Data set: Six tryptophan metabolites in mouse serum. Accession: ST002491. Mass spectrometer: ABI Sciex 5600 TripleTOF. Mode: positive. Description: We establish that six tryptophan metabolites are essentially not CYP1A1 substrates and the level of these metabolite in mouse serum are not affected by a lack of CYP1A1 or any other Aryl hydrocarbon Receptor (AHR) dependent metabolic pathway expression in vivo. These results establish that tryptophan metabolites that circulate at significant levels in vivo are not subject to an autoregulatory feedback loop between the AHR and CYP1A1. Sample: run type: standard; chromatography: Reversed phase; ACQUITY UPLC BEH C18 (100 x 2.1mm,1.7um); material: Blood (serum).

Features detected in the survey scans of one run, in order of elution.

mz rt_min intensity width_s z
237.8648 8.95 8.5e1 36 -
249.1090 8.95 6.6e1 12 -
429.2471 8.99 1.5e2 71 -
235.1312 8.99 1.3e2 86 -
249.1844 8.99 1.3e2 26 -
307.1531 8.99 1.2e2 69 -
199.1317 8.99 9.9e1 12 -
323.1483 8.99 9.2e1 14 -
167.9179 8.99 8.7e1 100 -
330.1998 8.99 8.7e1 14 -
297.1677 8.99 7.9e1 24 -
316.1787 8.99 7.8e1 17 -
209.0798 8.99 7.2e1 17 -
355.1749 8.99 6.8e1 21 -
120.9674 8.99 5.7e1 31 -
158.0025 8.99 5.5e1 12 -
81.0698 8.99 5.5e1 12 -
305.1585 9.03 4.2e2 12 -
142.9647 9.03 3.4e2 14 -
409.2795 9.03 2.7e2 21 -
337.2240 9.03 2.3e2 10 -
760.5783 9.03 1.8e2 24 -
253.1420 9.03 1.7e2 26 -
247.8924 9.03 1.2e2 38 -
134.0809 9.03 1.1e2 81 -
186.9812 9.03 1.1e2 67 -
263.1269 9.03 1.1e2 17 -
174.9550 9.03 1.0e2 21 -
377.0901 9.03 1.0e2 17 -
155.0686 9.03 9.8e1 26 -
536.1651 9.03 8.4e1 33 -
313.1616 9.07 2.6e2 71 -
784.5866 9.07 1.5e2 93 -
191.1047 9.07 1.1e2 59 -
388.2396 9.07 1.0e2 21 -
197.1168 9.07 7.5e1 40 -
267.1566 9.07 7.2e1 14 -
374.2215 9.07 7.2e1 43 -
244.9461 9.07 6.3e1 19 -
848.5379 9.07 6.1e1 40 -
251.1631 9.11 7.8e1 55 -
369.1902 9.15 1.6e2 19 -
277.1411 9.15 1.2e2 69 -
285.2769 9.15 1.1e2 24 -
351.1004 9.15 9.7e1 36 -
171.0646 9.15 4.3e1 14 -
417.1663 9.19 6.6e2 10 -
303.1242 9.19 3.7e2 7 -
293.1977 9.19 2.9e2 12 -
286.1317 9.19 2.3e2 12 -
230.8889 9.19 2.1e2 14 -
135.9270 9.19 1.9e2 12 -
137.9639 9.19 1.8e2 31 -
195.0989 9.19 1.7e2 14 -
414.2709 9.19 1.4e2 31 -
278.8945 9.19 1.3e2 29 -
112.0063 9.19 1.3e2 59 -
251.1256 9.19 1.3e2 57 -
201.0739 9.19 1.2e2 43 -
115.0746 9.19 1.1e2 14 -
396.2644 9.19 1.1e2 19 -
243.8851 9.19 1.0e2 12 -
293.1716 9.19 9.2e1 33 -
187.9240 9.19 5.8e1 48 -
279.0947 9.23 1.2e2 57 -
353.1585 9.23 1.0e2 45 -
235.1673 9.23 9.5e1 40 -
289.1257 9.23 8.1e1 24 -
253.9101 9.23 7.1e1 26 -
315.1412 9.23 6.6e1 14 -
183.9640 9.23 6.2e1 19 -
56.9416 9.23 5.2e1 21 -
261.1298 9.27 1.3e2 52 -
221.1534 9.27 6.4e1 36 -
279.1572 9.31 1.3e2 57 -
313.1440 9.31 1.3e2 21 -
351.2397 9.31 1.2e2 38 -
355.1067 9.31 9.9e1 14 -
253.1791 9.31 8.4e1 40 -
283.1534 9.31 5.0e1 12 -
365.1930 9.35 1.2e2 62 -
256.0811 9.35 9.1e1 19 -
74.0602 9.35 4.1e1 26 -
222.1464 9.39 1.8e2 14 -
330.1937 9.39 1.4e2 19 -
569.3897 9.39 1.3e2 24 -
393.2151 9.39 1.2e2 33 -
367.2121 9.39 1.1e2 21 -
258.1404 9.39 1.0e2 74 -
182.9854 9.39 9.6e1 45 -
373.1000 9.39 9.6e1 19 -
361.2375 9.39 9.1e1 17 -
217.8603 9.39 7.4e1 21 -
301.1621 9.43 4.4e2 40 -
806.5694 9.43 3.4e2 10 -
309.2234 9.43 2.6e2 24 -
351.2349 9.43 2.0e2 69 -
140.9956 9.43 2.0e2 12 -
309.1675 9.43 1.9e2 19 -
395.2653 9.43 1.3e2 17 -
54.4972 9.43 1.3e2 12 -
277.1028 9.43 1.1e2 12 -
272.1548 9.43 1.1e2 14 -
140.9604 9.43 1.0e2 29 -
207.0993 9.43 9.6e1 59 -
185.9236 9.43 9.1e1 26 -
153.0918 9.43 9.1e1 29 -
181.0837 9.43 9.0e1 36 -
223.1327 9.43 8.3e1 19 -
392.8135 9.43 6.6e1 14 -
229.1035 9.43 6.1e1 14 -
297.1319 9.47 9.5e1 50 -
547.3455 9.47 8.4e1 14 -
262.8586 9.47 7.0e1 19 -
91.0547 9.51 4.2e1 19 -
55.0097 9.54 2.8e2 12 -
369.1929 9.54 1.4e2 10 -
396.2603 9.54 6.7e1 17 -
311.1467 9.58 2.4e2 14 -
371.2028 9.58 1.6e2 50 -
193.1211 9.58 1.5e2 116 -
265.1792 9.58 1.4e2 24 -
325.2012 9.58 1.4e2 24 -
327.1426 9.58 9.7e1 33 -
281.1362 9.58 8.7e1 40 -
144.9824 9.58 8.5e1 43 -
197.1165 9.58 7.8e1 24 -
229.1419 9.58 7.5e1 21 -
174.9546 9.58 7.1e1 24 -
269.0757 9.58 6.3e1 19 -
333.2114 9.58 5.6e1 21 -
101.9647 9.58 5.2e1 14 -
73.5329 9.58 4.9e1 21 -
162.0760 9.62 5.3e2 413 -
343.1738 9.62 4.4e2 10 -
804.5478 9.62 3.0e2 21 -
409.2807 9.62 2.9e2 31 -
239.1253 9.62 2.9e2 10 -
294.8637 9.62 2.7e2 14 -
349.1884 9.62 2.0e2 10 -
358.1993 9.62 1.9e2 45 -
259.1144 9.62 1.8e2 17 -
287.1475 9.62 1.8e2 19 -
184.8862 9.62 1.7e2 21 -
111.0093 9.62 1.7e2 12 -
101.0598 9.62 1.6e2 26 -
183.0635 9.62 1.5e2 21 -
301.1397 9.62 1.5e2 21 -
179.1052 9.62 1.4e2 19 -
110.9603 9.62 1.3e2 40 -
235.0950 9.62 1.3e2 7 -
80.0494 9.62 1.3e2 52 -
87.9361 9.62 1.3e2 33 -
123.0971 9.62 1.3e2 14 -
209.1159 9.62 1.2e2 48 -
395.2614 9.62 1.1e2 21 -
252.1614 9.62 1.1e2 24 -
249.1468 9.62 1.1e2 38 -
213.1477 9.62 1.0e2 52 -
250.1810 9.62 1.0e2 29 -
181.9252 9.62 7.7e1 69 -
151.0358 9.62 7.0e1 26 -
219.1752 9.62 6.3e1 24 -
426.3102 9.66 1.2e2 33 -
484.3539 9.66 8.7e1 24 -
372.0993 9.66 7.5e1 21 -
352.2389 9.66 7.0e1 19 -
55.0079 9.70 3.2e2 21 -
760.5809 9.70 1.1e2 21 -
323.1875 9.70 8.2e1 26 -
308.2078 9.70 7.5e1 29 -
267.1559 9.70 6.6e1 19 -
274.1713 9.70 6.6e1 17 -
139.9866 9.70 5.4e1 17 -
242.8867 9.70 4.3e1 19 -
385.2222 9.78 1.4e2 36 -
251.1262 9.78 1.2e2 31 -
215.0897 9.78 9.8e1 78 -
237.8639 9.78 9.5e1 38 -
299.1823 9.78 9.3e1 12 -
205.0839 9.78 9.3e1 19 -
191.9344 9.78 8.7e1 21 -
160.9623 9.78 7.5e1 14 -
296.8654 9.78 7.3e1 24 -
91.5048 9.78 6.8e1 55 -
167.1061 9.78 6.4e1 24 -
315.1784 9.82 8.0e2 21 1
269.1343 9.82 5.4e2 10 -
476.3084 9.82 3.6e2 24 -
371.3151 9.82 3.1e2 19 -
370.3632 9.82 3.1e2 7 -
437.2354 9.82 3.1e2 10 -
807.5735 9.82 2.8e2 7 1
275.8893 9.82 2.2e2 36 -
251.1845 9.82 2.1e2 31 -
83.9400 9.82 1.6e2 202 -
209.9347 9.82 1.3e2 69 -
356.2810 9.82 1.3e2 31 -
223.9885 9.82 1.2e2 12 -
454.3091 9.82 1.1e2 19 -
